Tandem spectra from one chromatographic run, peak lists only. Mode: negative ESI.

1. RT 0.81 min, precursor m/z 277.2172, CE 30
59.0144/8%
78.9190/100%
81.0353/5%
83.0563/2%
88.0011/4%
205.1972/5%
275.1993/6%

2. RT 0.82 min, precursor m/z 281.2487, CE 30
281.2483/100%

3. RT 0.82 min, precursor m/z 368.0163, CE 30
78.9197/3%
80.9170/100%

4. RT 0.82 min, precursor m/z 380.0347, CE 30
78.9189/100%
130.0146/2%

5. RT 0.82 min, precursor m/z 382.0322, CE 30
78.9191/3%
80.9168/100%

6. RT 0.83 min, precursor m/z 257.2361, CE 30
78.9151/1%
80.9166/3%
96.9611/16%
109.0278/5%
255.2325/35%
257.2360/100%

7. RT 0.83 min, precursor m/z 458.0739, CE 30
78.9189/3%
80.9163/66%
126.0551/100%
332.1586/2%

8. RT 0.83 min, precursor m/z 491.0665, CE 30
78.9185/100%

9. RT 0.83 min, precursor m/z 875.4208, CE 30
78.9191/100%
80.9169/88%
779.5855/6%
781.5944/12%

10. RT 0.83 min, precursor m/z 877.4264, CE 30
78.9187/21%
80.9169/100%
781.5891/11%
877.4304/5%

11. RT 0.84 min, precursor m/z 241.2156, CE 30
42.0001/44%
78.9191/80%
80.9224/100%
241.2140/62%

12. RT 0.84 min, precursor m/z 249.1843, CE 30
248.9796/100%

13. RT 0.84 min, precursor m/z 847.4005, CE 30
78.9193/100%
751.5490/7%
753.5711/21%

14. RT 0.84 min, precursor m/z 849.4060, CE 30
78.9193/71%
80.9171/100%
753.5676/19%
849.4106/3%

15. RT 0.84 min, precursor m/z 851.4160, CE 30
78.9191/24%
80.9173/100%
755.5734/4%
851.4189/3%

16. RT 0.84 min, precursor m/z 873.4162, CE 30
78.9194/100%
779.5865/4%
873.4237/3%

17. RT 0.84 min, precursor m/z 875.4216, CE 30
78.9193/100%
80.9170/95%
779.5855/3%
781.5896/7%
875.4229/7%

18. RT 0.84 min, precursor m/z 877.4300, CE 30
78.9185/20%
80.9170/100%
781.5981/9%
877.4412/3%

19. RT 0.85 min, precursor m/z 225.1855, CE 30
59.0127/31%
78.9083/14%
78.9167/35%
79.9589/100%
79.9660/14%
80.9181/72%
80.9644/14%
80.9710/14%
94.9851/8%
124.0088/27%
125.0086/36%
149.0158/29%
149.9878/39%
150.9854/29%

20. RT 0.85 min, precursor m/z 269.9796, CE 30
80.9175/100%

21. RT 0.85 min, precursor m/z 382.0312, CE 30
78.9197/3%
80.9170/100%

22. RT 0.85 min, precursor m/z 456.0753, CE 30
78.9183/77%
112.0420/2%
126.0562/100%
251.0993/4%
286.1170/3%
332.1669/4%

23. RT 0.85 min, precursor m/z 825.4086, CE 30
78.9192/100%
80.9165/41%
253.0932/3%
729.5745/2%
751.5331/2%
751.5552/4%

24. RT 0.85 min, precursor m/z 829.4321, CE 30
78.9193/14%
80.9167/41%
249.1853/3%
253.0927/6%
273.1875/3%
275.2012/100%
276.2067/5%
277.2104/3%
301.2176/6%
511.2868/5%

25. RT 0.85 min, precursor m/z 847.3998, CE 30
78.9194/100%
751.5527/11%
753.5698/21%

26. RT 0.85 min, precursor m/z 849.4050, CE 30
78.9193/65%
80.9174/100%
753.5641/18%
849.4079/2%

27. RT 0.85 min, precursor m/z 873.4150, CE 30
78.9192/100%
753.5742/2%
777.5636/5%
779.5731/6%
779.6082/2%
846.5588/2%
873.4272/2%

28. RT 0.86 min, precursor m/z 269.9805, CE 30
80.9172/100%

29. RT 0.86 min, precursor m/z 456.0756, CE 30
78.9188/64%
126.0562/100%
286.1221/2%
332.1532/3%

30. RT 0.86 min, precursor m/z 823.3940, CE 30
78.9187/100%
80.9168/35%
729.5643/9%

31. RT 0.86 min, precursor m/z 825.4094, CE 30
78.9188/100%
80.9171/55%
509.2637/3%
729.5654/9%
731.5622/9%
731.5908/4%
751.5441/22%

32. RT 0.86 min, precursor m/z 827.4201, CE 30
78.9188/37%
80.9167/62%
229.1946/4%
253.0941/13%
273.1843/21%
275.2013/100%
301.2114/2%
511.2904/34%
731.5870/6%
752.5543/2%
753.5581/24%
767.5171/2%

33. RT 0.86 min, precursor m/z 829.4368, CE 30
78.9186/16%
80.9168/54%
249.1872/4%
253.0934/5%
273.1828/3%
275.2020/100%
276.2037/5%
277.2161/3%
301.2185/5%
511.2875/9%
512.2973/3%
755.5437/2%
755.5681/4%
755.5931/3%

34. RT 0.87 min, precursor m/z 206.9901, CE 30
41.9999/5%
44.0155/51%
57.9816/3%
59.0124/12%
72.9950/21%
78.9206/100%
79.9589/7%
86.0259/4%

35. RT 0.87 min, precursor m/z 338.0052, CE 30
78.9175/2%
80.9171/100%
80.9647/6%

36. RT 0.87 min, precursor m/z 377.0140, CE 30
78.9184/3%
80.9168/29%
124.0016/2%
126.0562/100%
127.0586/51%
180.8270/4%
182.8248/4%
241.0742/2%
261.1426/4%
287.1249/5%

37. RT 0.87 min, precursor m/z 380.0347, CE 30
78.9192/100%

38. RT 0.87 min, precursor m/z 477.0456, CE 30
78.9185/100%
80.9171/34%
199.0606/6%
283.2663/9%
284.2684/9%
423.2944/2%

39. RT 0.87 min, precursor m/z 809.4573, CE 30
78.9192/8%
80.9159/100%
277.2172/16%
491.3216/16%
727.5247/13%

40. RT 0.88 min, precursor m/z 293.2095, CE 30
59.0189/3%
78.9196/100%
80.9211/3%
96.9610/3%
113.0929/4%
275.1495/13%

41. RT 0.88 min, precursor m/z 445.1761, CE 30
78.9189/18%
80.9167/100%
219.0634/6%
231.0704/5%
246.0752/7%
249.0744/4%
276.0856/16%

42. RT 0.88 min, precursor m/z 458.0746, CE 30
78.9191/3%
80.9164/94%
126.0555/100%
258.1273/2%
260.1399/3%
286.1136/3%
332.1629/5%

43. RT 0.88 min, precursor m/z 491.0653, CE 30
78.9189/100%

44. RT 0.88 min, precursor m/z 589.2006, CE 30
78.9190/100%
562.3652/3%

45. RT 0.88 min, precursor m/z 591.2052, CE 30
78.9188/63%
80.9165/100%
547.2599/2%

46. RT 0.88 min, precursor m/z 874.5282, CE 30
78.9188/4%
303.2301/2%
778.5779/42%
780.5876/100%
874.5284/30%

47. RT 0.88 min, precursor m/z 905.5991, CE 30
78.9182/2%
778.5859/2%
780.6058/1%
809.5872/1%
809.6273/2%
878.5920/9%
905.6016/100%

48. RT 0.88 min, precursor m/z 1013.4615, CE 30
78.9181/4%
80.9153/15%
878.5865/1%
905.5988/3%
905.6295/1%
1013.4737/100%

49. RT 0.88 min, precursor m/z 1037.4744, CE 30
78.9186/10%
80.9176/3%
848.4889/1%
1013.4899/1%
1037.4799/100%

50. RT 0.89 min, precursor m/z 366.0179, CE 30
78.9191/100%
347.2558/4%
348.2627/73%

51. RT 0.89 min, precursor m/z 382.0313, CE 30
78.9178/4%
80.9167/100%
257.0904/2%
364.2362/2%

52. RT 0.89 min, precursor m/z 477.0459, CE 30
78.9192/100%
80.9167/16%
293.0790/2%

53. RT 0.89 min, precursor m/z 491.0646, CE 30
78.9193/100%
321.1086/2%

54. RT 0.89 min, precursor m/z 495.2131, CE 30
78.9196/4%
80.9168/100%

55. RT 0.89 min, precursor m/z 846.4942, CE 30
78.9194/2%
750.5422/39%
752.5609/100%
846.5018/19%

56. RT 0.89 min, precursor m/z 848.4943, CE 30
78.9192/3%
303.2334/3%
752.5612/100%
754.5660/14%
848.5063/12%

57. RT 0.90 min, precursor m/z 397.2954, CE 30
78.9177/3%
80.9169/2%
347.2603/100%
365.2710/14%

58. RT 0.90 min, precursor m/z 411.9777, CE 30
41.9988/26%
57.9781/33%
59.0146/23%
78.9194/43%
101.0180/37%
112.0424/34%
129.0137/100%
172.0419/35%
173.0019/97%
206.9907/65%
248.9738/90%
249.0938/21%
325.1612/30%
347.2616/78%

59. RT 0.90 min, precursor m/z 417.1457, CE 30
78.9198/7%
80.9168/100%
169.1199/2%
293.1748/4%
325.2036/3%
345.2409/3%

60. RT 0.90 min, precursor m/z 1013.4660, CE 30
78.9182/2%
80.9171/9%
1010.2886/2%
1013.4757/100%

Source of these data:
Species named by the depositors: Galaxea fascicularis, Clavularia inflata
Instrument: ABI Sciex 6600 TripleTOF
Preparation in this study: Frozen holobiont ground, extracted with methanol/acetonitrile/water (2:2:1), dried, reconstituted in acetonitrile/water; HILIC (BEH Amide) LC-MS/MS on TripleTOF 6600, IDA, positive and negative modes.
Material: whole coral holobiont
Treatment: control (27 °C)
Time: 72 h
Method: HILIC, negative mode
Project: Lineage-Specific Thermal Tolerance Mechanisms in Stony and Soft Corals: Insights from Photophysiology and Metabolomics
